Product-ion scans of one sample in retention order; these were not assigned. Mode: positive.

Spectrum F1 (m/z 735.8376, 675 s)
117.0962:4 409.2703:4 424.2753:4 438.2894:4 447.2940:4 453.2946:5 482.3171:5 511.3380:4 679.4595:4 735.8372:100

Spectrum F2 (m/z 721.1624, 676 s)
117.0964:5 409.2697:5 431.2825:5 438.2899:6 447.2942:5 460.3028:5 467.3105:5 489.3236:5 505.3365:5 721.1619:100

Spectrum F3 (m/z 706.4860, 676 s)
389.2538:8 409.2693:10 438.2896:10 447.2943:9 496.3312:9 679.4623:8 686.8047:27 687.1382:25 687.4733:16 706.4863:100

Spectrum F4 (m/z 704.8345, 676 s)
438.2920:17 447.2953:17 467.3119:17 679.4609:17 686.8036:35 687.1403:30 701.4789:69 701.8146:100 702.1498:63 702.4825:33

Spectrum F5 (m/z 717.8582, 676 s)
117.0963:85 402.2620:83 431.2818:100 438.2907:92 447.2943:84 460.3043:96 467.3113:94 489.3250:87 505.3355:83 563.3765:77

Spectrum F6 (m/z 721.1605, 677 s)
117.0955:5 431.2797:4 433.2770:4 438.2899:5 447.2937:5 460.3021:5 467.3109:4 489.3230:4 679.4596:4 721.1606:100

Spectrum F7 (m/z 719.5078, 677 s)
117.0956:91 389.2523:78 431.2808:76 433.2773:78 438.2883:84 447.2929:100 460.3012:84 467.3103:79 489.3216:80 679.4576:84

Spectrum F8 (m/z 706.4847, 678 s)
409.2682:7 438.2892:9 447.2932:9 467.3096:9 496.3315:8 621.4161:7 679.4609:8 686.8024:10 687.1364:9 706.4845:100

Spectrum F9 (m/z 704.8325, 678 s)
409.2679:45 438.2895:49 447.2949:50 467.3096:42 496.3310:38 621.4182:46 679.4573:51 701.4772:66 701.8126:100 702.1467:58

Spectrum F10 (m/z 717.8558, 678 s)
117.0959:88 409.2679:86 431.2813:95 433.2784:81 438.2898:95 447.2926:91 460.3027:100 467.3110:87 489.3231:91 679.4584:79

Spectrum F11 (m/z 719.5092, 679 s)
117.0962:100 431.2811:78 447.2935:81 460.3038:84 467.3100:71 489.3232:79 505.3363:71 621.4194:74 665.4449:70 679.4594:79

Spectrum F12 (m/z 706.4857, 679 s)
409.2686:7 438.2897:9 447.2949:9 467.3117:8 496.3325:7 505.3368:7 563.3776:7 621.4189:7 679.4600:8 706.4860:100

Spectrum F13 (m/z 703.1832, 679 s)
409.2693:78 438.2903:95 447.2937:100 467.3106:92 496.3315:74 505.3358:82 563.3778:70 621.4186:85 679.4592:97 701.4792:76

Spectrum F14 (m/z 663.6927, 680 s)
117.0950:5 433.2751:6 438.2885:7 447.2907:6 467.3112:6 496.3231:4 518.3345:5 525.3530:6 563.3735:5 663.6946:100

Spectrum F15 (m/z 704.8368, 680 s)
389.2545:69 409.2710:81 438.2924:89 447.2957:100 467.3123:85 496.3345:76 505.3383:86 563.3799:79 621.4218:79 679.4637:88

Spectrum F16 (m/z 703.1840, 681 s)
380.2496:62 389.2548:69 409.2715:87 438.2927:100 447.2961:93 467.3118:86 496.3339:81 505.3377:74 621.4215:79 679.4632:84

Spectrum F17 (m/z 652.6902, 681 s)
381.2363:3 395.2560:4 439.2803:4 467.3096:4 468.3041:5 482.3167:4 490.3196:5 496.3271:3 541.3590:4 652.6889:100

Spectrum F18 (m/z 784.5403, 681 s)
117.0966:4 175.1384:4 410.2615:4 438.2908:4 439.2810:4 467.3104:4 468.3045:5 497.3256:4 737.5031:4 784.5391:100

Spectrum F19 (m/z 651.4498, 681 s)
117.0960:100 133.0908:64 446.2863:63 453.2958:61 467.3059:69 482.3211:76 489.3286:62 511.3351:64 648.4393:59 649.4360:79

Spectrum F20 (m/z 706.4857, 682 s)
389.2532:6 409.2696:7 438.2905:8 447.2953:8 467.3105:8 496.3323:7 505.3352:6 621.4179:7 679.4611:7 706.4860:100

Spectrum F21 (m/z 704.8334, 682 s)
389.2523:68 409.2695:73 438.2903:84 447.2946:100 467.3107:70 496.3316:66 505.3364:81 563.3765:73 621.4185:84 679.4595:93

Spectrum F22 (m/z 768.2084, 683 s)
117.0961:99 175.1366:100 438.2913:73 446.2862:83 447.2926:71 504.3307:65 679.4557:69 720.8282:69 737.4998:71 753.4968:74

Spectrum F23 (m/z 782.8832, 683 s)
117.0961:100 157.1261:64 175.1378:84 438.2904:60 439.2806:72 447.2938:58 467.3127:59 468.3010:75 497.3247:74 679.4662:62

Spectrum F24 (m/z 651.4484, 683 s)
117.0958:65 175.1376:72 402.2612:63 431.2834:67 489.3241:67 496.3269:58 518.3414:71 525.3497:67 563.3685:57 648.4377:100

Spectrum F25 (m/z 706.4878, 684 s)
409.2711:6 438.2915:7 447.2952:7 467.3128:7 496.3337:6 505.3376:6 563.3787:5 621.4202:6 679.4633:7 706.4881:100

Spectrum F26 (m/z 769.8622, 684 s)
117.0968:5 409.2709:3 438.2915:4 446.2890:4 447.2955:4 475.3085:5 504.3334:3 533.3497:4 737.5048:4 769.8619:100

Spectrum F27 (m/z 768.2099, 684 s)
117.0965:100 157.1270:68 175.1378:93 438.2906:70 446.2891:78 467.3138:77 475.3074:85 496.3333:72 563.3789:78 679.4600:72

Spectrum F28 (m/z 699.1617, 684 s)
117.0965:86 175.1376:64 389.2548:70 409.2695:65 438.2924:72 447.2956:100 467.3118:65 505.3359:88 621.4198:79 679.4617:78

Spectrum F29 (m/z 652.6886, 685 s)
133.0921:4 438.2924:4 447.2925:5 467.3174:5 467.8132:4 496.3307:6 496.8373:5 525.3547:4 554.3768:4 652.6895:100

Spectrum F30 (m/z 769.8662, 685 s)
117.0968:4 175.1380:4 417.2719:4 446.2927:4 447.2976:5 475.3145:4 504.3322:4 679.4647:4 737.5062:4 769.8675:100

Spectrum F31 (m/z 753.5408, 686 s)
117.0978:66 175.1389:62 447.2994:59 453.3005:57 482.3217:64 505.3392:61 706.1605:100 706.4944:92 706.8259:81 750.5201:80

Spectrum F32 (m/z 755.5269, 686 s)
117.0973:6 409.2719:6 424.2788:6 438.2953:6 453.3010:6 467.3174:6 496.3363:6 706.4952:9 706.8270:7 755.5262:100

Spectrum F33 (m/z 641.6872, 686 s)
117.0971:4 402.2671:5 409.2762:4 453.3036:4 467.3114:4 496.3417:7 505.3401:4 525.3546:5 621.4125:4 641.6868:100

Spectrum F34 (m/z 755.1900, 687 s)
117.0972:6 424.2787:5 438.2938:5 447.2989:4 453.2990:4 482.3206:5 511.3405:4 706.1561:4 706.4918:6 755.1902:100

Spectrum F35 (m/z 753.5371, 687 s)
117.0970:66 175.1384:64 424.2773:61 447.2959:63 453.2998:76 482.3185:62 511.3428:58 706.1558:80 706.4908:100 706.8245:66

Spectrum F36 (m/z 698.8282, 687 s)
117.0970:90 175.1391:70 389.2556:80 409.2724:76 438.2932:78 447.2985:100 505.3391:93 563.3813:86 621.4235:72 679.4662:79

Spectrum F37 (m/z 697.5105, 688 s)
117.0974:87 175.1382:68 389.2565:76 409.2720:64 438.2919:91 447.2966:100 467.3143:81 505.3389:80 563.3815:64 679.4636:64

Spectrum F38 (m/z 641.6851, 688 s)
389.2419:4 447.2950:4 467.3143:6 476.3020:4 489.3248:4 496.3352:7 505.3282:4 563.3641:5 639.3983:5 641.6848:100

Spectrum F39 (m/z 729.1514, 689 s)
706.1545:93 706.4895:100 706.8240:64 707.1591:35 707.4903:14 707.8268:4 725.5015:22 725.8365:38 726.1712:23 726.5052:15

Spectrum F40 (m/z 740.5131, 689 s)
117.0971:7 409.2704:6 438.2907:6 460.3016:6 505.3362:6 720.8314:12 721.1641:18 721.5016:9 737.5078:7 740.5122:100

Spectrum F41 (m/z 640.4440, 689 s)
389.2507:56 438.2874:70 438.7971:52 447.2818:61 467.3132:91 496.3289:78 505.3302:100 563.3740:50 583.3958:54 621.4194:51

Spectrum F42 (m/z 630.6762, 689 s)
117.0965:5 158.9700:4 226.9564:11 409.2737:4 438.2902:5 467.3151:4 496.3329:6 518.3460:4 525.3559:4 630.6772:100

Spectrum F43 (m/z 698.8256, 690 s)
117.0962:74 389.2538:63 409.2716:54 438.2904:55 447.2959:100 467.3134:62 505.3367:68 563.3801:67 621.4224:58 679.4617:73

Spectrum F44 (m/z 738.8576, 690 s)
117.0959:69 175.1372:51 438.2911:66 460.3041:60 489.3245:52 505.3398:51 735.4983:64 735.8409:100 736.1731:55 736.5021:53

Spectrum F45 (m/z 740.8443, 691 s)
117.0965:7 409.2695:8 438.2917:8 460.3055:8 489.3246:8 679.4615:7 720.8250:7 721.1608:7 737.5038:7 740.8450:100

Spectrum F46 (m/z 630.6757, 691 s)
226.9558:7 409.2679:4 460.3092:4 467.3088:5 489.3277:4 496.3336:6 496.8379:4 525.8591:4 554.8641:4 630.6749:100

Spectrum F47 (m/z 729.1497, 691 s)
706.1534:64 706.4882:76 706.8231:49 707.1567:27 707.4885:11 725.4985:59 725.8345:100 726.1699:73 726.5039:34 726.8384:12

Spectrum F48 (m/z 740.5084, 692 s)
117.0958:5 409.2698:5 431.2826:5 438.2899:6 460.3021:5 467.3110:5 489.3225:6 496.3339:5 737.5021:5 740.5095:100

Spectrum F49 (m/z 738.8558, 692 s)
117.0963:100 175.1368:73 431.2825:80 438.2914:80 447.2959:78 467.3100:81 489.3227:78 496.3333:69 621.4193:72 735.8335:72

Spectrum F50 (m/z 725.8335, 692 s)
409.2694:9 438.2899:11 447.2934:8 496.3335:8 679.4617:9 706.1506:38 706.4869:46 706.8203:27 707.1578:12 725.8332:100

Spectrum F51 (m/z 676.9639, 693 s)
117.0955:100 133.0920:76 175.1356:78 468.3047:87 504.3309:61 674.4544:69 674.6995:66 674.9514:55 675.2075:57 675.4504:94

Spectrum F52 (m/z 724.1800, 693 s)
438.2902:13 467.3087:13 706.1511:33 706.4857:35 706.8198:17 720.8268:70 721.1611:100 721.4963:74 721.8307:35 722.1639:14

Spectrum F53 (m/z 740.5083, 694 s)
117.0959:4 402.2614:4 431.2812:5 438.2899:5 447.2922:4 460.3033:6 489.3241:5 496.3315:4 737.5001:5 740.5084:100

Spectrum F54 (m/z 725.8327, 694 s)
409.2688:7 438.2889:9 467.3097:9 496.3311:8 525.3523:6 679.4573:7 706.1505:19 706.4845:18 706.8176:11 725.8320:100

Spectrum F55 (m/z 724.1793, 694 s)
447.2951:28 467.3112:27 496.3321:26 679.4598:26 706.1517:38 706.4858:37 720.8253:60 721.1619:100 721.4952:58 721.8311:31

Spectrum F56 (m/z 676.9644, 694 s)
99.0862:76 117.0961:100 133.0910:83 175.1361:75 389.2495:71 447.2947:72 497.3311:71 555.3652:94 656.4347:83 674.4554:72

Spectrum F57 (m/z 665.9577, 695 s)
175.1364:71 226.9546:68 409.2679:54 525.3507:55 533.3470:61 562.3701:54 663.4409:99 663.6931:73 664.1951:57 665.9540:100

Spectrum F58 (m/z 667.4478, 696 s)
226.9531:6 409.2681:7 417.2659:8 467.3033:7 489.3241:6 497.3253:7 533.3490:8 540.3554:6 562.3735:6 667.4465:100

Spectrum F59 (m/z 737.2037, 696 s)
117.0957:83 431.2820:93 438.2898:82 447.2926:84 460.3023:100 467.3109:87 489.3230:94 496.3289:78 518.3426:90 679.4573:79

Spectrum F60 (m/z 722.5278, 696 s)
409.2679:84 438.2901:89 447.2930:88 467.3118:100 496.3300:91 505.3348:69 525.3512:72 621.4176:69 679.4591:77 720.8249:95

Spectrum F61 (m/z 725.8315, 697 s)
389.2519:6 409.2687:8 438.2889:8 447.2943:7 467.3102:8 496.3305:8 505.3344:6 621.4167:5 679.4585:7 725.8311:100

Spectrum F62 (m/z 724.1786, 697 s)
409.2692:84 438.2906:100 447.2936:93 467.3087:95 496.3307:76 505.3347:80 563.3744:67 621.4180:76 679.4597:81 721.1611:73

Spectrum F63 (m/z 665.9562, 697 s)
117.0957:51 226.9543:84 438.2883:51 467.3091:48 496.3308:54 497.3282:51 554.3743:50 663.4417:82 663.9455:67 665.9543:100

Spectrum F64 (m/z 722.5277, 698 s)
409.2683:73 438.2880:100 447.2926:79 467.3088:88 496.3309:82 505.3321:64 525.3513:63 563.3747:65 621.4166:58 679.4575:73

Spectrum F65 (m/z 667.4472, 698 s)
117.0964:8 409.2669:8 438.2910:6 467.3098:8 482.8191:6 496.3303:6 497.3212:7 554.3715:7 621.4051:6 667.4459:100

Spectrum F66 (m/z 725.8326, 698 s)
409.2688:7 438.2899:9 447.2934:7 467.3100:8 496.3311:7 505.3349:5 525.3515:5 621.4168:5 679.4597:6 725.8317:100

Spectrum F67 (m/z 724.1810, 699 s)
409.2687:80 438.2894:97 447.2940:100 467.3098:93 496.3303:77 505.3347:81 525.3515:69 563.3763:73 621.4178:88 679.4602:91

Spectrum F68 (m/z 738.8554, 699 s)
117.0957:79 431.2819:81 438.2914:99 447.2935:86 460.3025:90 467.3099:85 489.3225:100 505.3356:75 679.4600:79 723.4843:79

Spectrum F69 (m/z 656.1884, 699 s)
117.0956:4 395.2531:6 424.2738:3 475.3073:3 482.3154:4 511.3351:3 540.3497:3 591.3893:4 652.6875:6 656.1903:100

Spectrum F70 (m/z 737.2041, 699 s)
117.0957:82 431.2810:95 433.2774:81 438.2871:100 447.2937:81 460.3024:95 467.3110:94 489.3219:99 496.3309:79 547.3631:85

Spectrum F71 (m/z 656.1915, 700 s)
438.2926:4 453.2912:6 482.3136:5 496.3311:4 497.3212:4 504.3281:4 511.3349:4 569.3747:4 652.6825:4 656.1899:100

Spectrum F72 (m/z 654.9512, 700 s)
409.2705:52 424.2738:68 431.2764:81 447.2813:62 453.2936:64 496.3331:71 511.3397:68 547.3677:58 652.4372:100 652.6850:64

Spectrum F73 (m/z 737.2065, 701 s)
402.2625:81 409.2699:85 431.2819:99 438.2895:90 447.2946:80 460.3034:94 467.3114:97 489.3226:100 496.3323:86 518.3444:81

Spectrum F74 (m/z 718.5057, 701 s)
117.0960:83 389.2519:68 409.2687:74 438.2899:85 447.2938:100 467.3112:87 496.3320:71 505.3360:76 563.3763:75 621.4163:66

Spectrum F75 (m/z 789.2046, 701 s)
117.0963:4 417.2673:4 438.2900:4 446.2883:5 467.3100:4 475.3114:4 504.3320:4 679.4579:4 740.5096:5 789.2072:100

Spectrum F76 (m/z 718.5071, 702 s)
117.0963:79 389.2545:75 409.2695:81 438.2912:87 447.2951:100 467.3114:92 496.3335:77 505.3373:96 563.3778:77 679.4623:82

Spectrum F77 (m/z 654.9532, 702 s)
380.2471:93 395.2542:97 419.2656:91 431.2860:89 438.2895:100 467.3116:95 489.3200:96 505.3240:93 651.4366:88 652.4351:94

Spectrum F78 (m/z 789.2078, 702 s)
409.2708:4 438.2932:5 446.2910:4 467.3159:4 475.3104:4 504.3316:5 533.3530:4 621.4198:4 740.5115:4 789.2092:100

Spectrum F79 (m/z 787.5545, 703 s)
117.0957:100 157.1270:62 175.1371:86 233.1791:71 467.3135:62 475.3056:75 496.3314:61 562.3684:68 740.1805:65 740.5121:89

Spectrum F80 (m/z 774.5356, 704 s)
409.2719:4 424.2761:5 453.2974:5 467.3120:4 482.3177:4 511.3397:4 725.5006:9 725.8353:14 726.1733:7 774.5356:100

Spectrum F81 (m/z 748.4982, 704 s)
725.5002:90 725.8351:100 726.1699:70 726.5050:35 726.8384:16 727.1720:5 744.8461:13 745.1811:14 745.5175:11 745.8482:7

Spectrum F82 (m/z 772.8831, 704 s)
117.0962:39 175.1376:42 409.2719:37 424.2755:38 511.3382:34 725.5039:79 725.8369:100 726.1724:71 737.5037:37 769.8639:47

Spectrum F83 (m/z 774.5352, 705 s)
117.0966:4 395.2550:4 438.2947:4 453.2999:4 482.3177:5 496.3344:4 725.5045:8 725.8351:9 726.1735:6 774.5364:100

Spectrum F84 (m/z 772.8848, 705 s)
117.0968:48 453.2979:44 467.3132:34 482.3195:43 511.3426:34 540.3594:43 725.5015:87 725.8358:100 726.1711:62 737.5063:38

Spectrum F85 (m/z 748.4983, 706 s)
725.5009:98 725.8359:100 726.1710:72 726.5073:32 726.8412:18 727.1729:6 744.8465:19 745.1832:29 745.5161:21 745.8517:10

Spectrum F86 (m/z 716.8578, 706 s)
117.0966:38 389.2531:37 409.2708:43 438.2894:45 447.2963:48 467.3133:40 714.4794:68 714.7297:100 714.9814:88 715.2312:44

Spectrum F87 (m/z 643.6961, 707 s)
431.2901:52 496.3270:72 512.3263:57 525.3600:61 526.3533:49 541.3502:51 640.4135:80 640.9164:100 641.4198:78 641.9341:49

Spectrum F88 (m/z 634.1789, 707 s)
158.9695:7 226.9563:17 409.2675:4 511.3371:4 554.3714:4 612.4153:3 630.6865:3 630.9261:4 631.4097:5 634.1780:100

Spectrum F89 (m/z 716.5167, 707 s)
117.0959:31 389.2533:26 409.2707:29 438.2903:34 447.2953:32 467.3107:34 496.3321:32 714.4801:50 714.7292:100 714.9814:90

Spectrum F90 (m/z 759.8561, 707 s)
117.0959:6 409.2673:6 438.2916:5 460.3069:5 467.3150:5 737.5043:5 740.1757:16 740.5127:17 740.8467:9 759.8578:100

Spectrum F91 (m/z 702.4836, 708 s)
117.0952:60 175.1373:79 226.9552:100 409.2699:48 438.2910:57 447.2969:54 679.4554:49 700.2206:93 700.4710:63 702.4814:52

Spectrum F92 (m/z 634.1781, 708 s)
158.9687:11 226.9561:16 380.2484:4 446.2919:4 467.3105:5 496.3334:4 511.3398:4 525.3500:4 631.4037:5 634.1769:100

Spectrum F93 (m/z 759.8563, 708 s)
117.0958:6 409.2715:5 431.2818:5 460.3012:6 489.3256:5 496.3323:5 679.4623:6 740.1786:6 740.5073:9 759.8574:100

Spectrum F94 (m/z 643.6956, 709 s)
409.2671:70 431.2825:66 438.2914:85 447.2928:65 467.3166:77 496.3346:96 525.3482:84 640.4096:100 640.9143:70 641.4237:85

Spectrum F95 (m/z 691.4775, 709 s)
99.0860:40 438.2859:42 447.2894:37 467.3100:48 679.4557:40 688.9606:83 689.2088:98 689.4635:100 689.7125:46 691.4768:53

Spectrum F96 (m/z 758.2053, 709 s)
117.0965:87 409.2712:85 447.2926:84 489.3240:80 518.3457:76 525.3542:77 737.4989:81 740.5036:86 754.8481:87 755.1837:100

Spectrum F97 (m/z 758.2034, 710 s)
117.0957:89 431.2819:70 438.2904:67 447.2932:81 460.3030:100 467.3095:74 489.3218:71 496.3301:79 755.1842:83 755.5162:66

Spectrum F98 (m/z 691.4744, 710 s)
117.0978:53 497.3285:44 554.3708:42 621.4124:41 671.4482:39 688.9633:65 689.2095:65 689.4563:100 689.7153:40 691.4691:89

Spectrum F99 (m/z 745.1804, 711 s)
409.2711:8 438.2907:8 467.3103:8 496.3295:8 725.4973:43 725.8323:54 726.1690:32 726.5031:12 737.5016:7 745.1807:100

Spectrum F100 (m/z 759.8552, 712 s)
117.0961:4 402.2617:4 431.2813:5 438.2894:5 447.2943:4 460.3016:5 467.3098:5 489.3240:4 518.3453:4 759.8552:100

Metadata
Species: Mus musculus
Acquired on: impact
Time: day 24 post-infection
Latitude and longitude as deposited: 32.84 N, 117.26 W
Method: LC-MS C18 positive ESI, maXis Impact
Infection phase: post
Extract: 50% methanol
Material: feces
Health: Chagas disease (infected)
Treatment: Trypanosoma cruzi infection (CL+Luc)
